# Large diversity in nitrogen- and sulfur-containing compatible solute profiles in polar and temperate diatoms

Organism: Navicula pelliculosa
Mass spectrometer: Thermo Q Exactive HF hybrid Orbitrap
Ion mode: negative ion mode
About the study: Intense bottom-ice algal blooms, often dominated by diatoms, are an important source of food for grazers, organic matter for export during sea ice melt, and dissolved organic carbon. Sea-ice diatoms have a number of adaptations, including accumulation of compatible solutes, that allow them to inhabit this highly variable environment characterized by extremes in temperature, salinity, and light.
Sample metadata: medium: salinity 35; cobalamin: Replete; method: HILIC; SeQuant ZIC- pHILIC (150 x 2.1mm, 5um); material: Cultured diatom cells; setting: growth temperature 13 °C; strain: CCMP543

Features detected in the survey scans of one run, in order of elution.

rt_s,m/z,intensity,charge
809,356.991,1.1e5,-
810,162.067,3.1e5,-
810,97.040,2.8e5,-
810,61.005,2.5e5,-
810,114.019,2.0e5,-
810,165.077,1.7e5,-
810,249.970,1.5e5,-
810,108.039,1.5e5,-
810,140.046,1.1e5,-
812,138.970,4.2e5,-
812,317.158,2.8e5,-
812,60.973,1.9e5,-
812,238.892,1.9e5,-
813,148.051,6.9e5,-
813,120.056,6.7e5,-
813,130.040,6.4e5,-
813,157.051,5.8e5,-
813,336.859,5.6e5,-
813,150.066,4.4e5,-
813,107.024,4.2e5,-
813,198.078,3.1e5,-
813,149.046,2.9e5,-
813,160.051,2.6e5,-
813,172.062,2.5e5,-
813,187.062,2.0e5,-
813,216.089,1.9e5,-
813,137.035,1.8e5,-
813,146.035,1.7e5,-
813,450.792,1.7e5,-
813,201.078,1.7e5,-
813,94.029,1.5e5,-
813,90.009,4.7e5,-
814,137.940,2.1e5,-
815,456.809,1.9e5,-
815,362.051,1.8e5,-
816,61.017,2.9e5,-
817,196.885,3.6e5,-
817,259.840,2.9e5,-
819,114.935,2.0e5,-
819,275.089,1.6e5,-
